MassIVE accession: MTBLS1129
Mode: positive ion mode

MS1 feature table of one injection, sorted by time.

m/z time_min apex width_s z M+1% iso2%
337.103 8.14 8.3e3 35 - - -
723.814 8.14 8.0e3 3 - - -
818.595 8.14 7.1e3 4 1 36 -
741.538 8.14 7.1e3 5 1 62 -
511.221 8.14 6.9e3 3 1 26 -
283.261 8.14 6.2e3 5 - - -
459.285 8.14 5.8e3 8 - - -
739.516 8.14 5.5e3 4 - - -
441.298 8.14 5.5e3 5 1 34 -
433.271 8.15 2.9e4 14 1 23 7
361.235 8.15 2.6e4 55 - - -
651.565 8.15 1.9e4 3 1 40 9
301.075 8.15 1.4e4 11 - - -
236.070 8.15 7.6e3 20 - - -
793.545 8.15 6.5e3 5 - - -
582.368 8.15 9.7e3 44 - - -
236.073 8.15 7.7e3 3 - - -
796.517 8.15 6.6e3 7 1 44 59
136.021 8.15 6.4e3 159 - - -
685.429 8.17 5.7e3 4 - - -
512.504 8.17 5.4e3 4 1 43 -
719.628 8.17 8.1e3 3 1 54 -
199.188 8.19 9.7e3 29 - - -
365.301 8.19 8.1e3 3 1 24 -
220.023 8.19 5.6e3 3 - - -
383.203 8.20 1.6e4 25 - - -
310.311 8.21 3.3e4 12 - - -
351.287 8.21 2.3e4 3 1 21 -
220.026 8.21 5.7e3 2 - - -
494.564 8.22 1.2e4 3 1 33 -
350.278 8.22 8.1e3 3 - - -
489.273 8.22 1.5e4 2 1 24 10
496.375 8.22 1.3e4 3 1 25 -
199.037 8.22 8.4e3 3 - - -
473.523 8.22 6.1e3 2 - - -
788.621 8.23 5.8e3 9 - - -
705.581 8.23 5.2e3 9 - - -
247.163 8.25 5.6e3 4 - - -
166.104 8.25 8.7e3 15 - - -
194.154 8.26 2.3e4 128 - - -
354.285 8.26 8.7e3 78 - - -
489.361 8.26 7.7e3 14 1 20 -
474.267 8.28 9.2e3 8 1 22 -
610.577 8.28 6.7e3 3 1 38 -
431.314 8.28 6.2e3 3 1 28 -
516.384 8.28 5.8e3 26 - - -
357.138 8.29 8.5e3 76 - - -
336.328 8.29 6.6e3 4 - - -
428.339 8.29 9.3e3 4 - - -
472.361 8.29 8.9e3 26 - - -
311.313 8.30 6.7e3 12 - - -
336.323 8.30 5.2e3 4 - - -
428.334 8.32 1.0e4 23 - - -
236.070 8.33 6.7e3 9 - - -
229.139 8.36 1.1e4 14 - - -
341.303 8.36 1.9e4 3 1 21 -
425.214 8.36 1.7e4 49 - - -
312.093 8.36 6.5e3 4 1 22 -
189.113 8.36 5.6e3 29 - - -
220.023 8.37 6.5e3 3 1 17 -
664.461 8.38 3.4e4 78 1 27 -
633.148 8.38 9.6e3 2 1 55 46
607.390 8.40 6.2e3 12 1 46 -
220.026 8.40 6.5e3 9 - - -
607.255 8.41 8.8e3 4 1 35 -
299.139 8.42 2.7e4 3 1 19 -
522.597 8.42 1.5e4 4 1 37 -
217.104 8.42 1.3e4 14 - - -
585.271 8.42 1.1e4 3 1 31 -
584.262 8.42 9.2e3 3 - - -
217.107 8.44 1.4e4 3 - - -
776.587 8.44 7.7e3 3 1 35 -
220.023 8.45 7.0e3 4 - - -
732.559 8.46 1.5e4 4 1 41 14
247.167 8.46 7.2e3 8 - - -
737.514 8.46 6.4e3 4 1 41 -
567.379 8.47 3.1e4 3 1 29 9
688.534 8.48 2.3e4 4 1 37 11
693.486 8.48 1.2e4 4 1 37 -
593.393 8.48 1.7e4 3 1 31 12
165.113 8.48 6.2e3 71 - - -
644.509 8.50 2.8e4 4 1 34 8
649.462 8.50 2.2e4 4 1 34 7
209.201 8.51 2.3e4 2 - - -
167.993 8.51 6.7e3 4 - - -
600.482 8.51 2.6e4 4 1 36 7
628.511 8.51 6.4e3 4 1 38 -
556.457 8.52 2.3e4 3 1 33 7
540.459 8.52 1.3e4 4 1 34 -
584.487 8.52 1.2e4 4 1 35 -
606.438 8.52 1.1e4 4 - - -
427.304 8.52 7.9e3 43 - - -
220.026 8.52 7.1e3 5 - - -
489.359 8.52 5.6e3 18 - - -
828.550 8.52 5.2e3 5 - - -
471.331 8.52 5.2e3 44 - - -
473.360 8.52 2.2e4 3 1 26 -
512.429 8.52 9.0e3 4 1 28 -
236.070 8.52 7.5e3 6 - - -
149.082 8.52 6.5e3 51 - - -
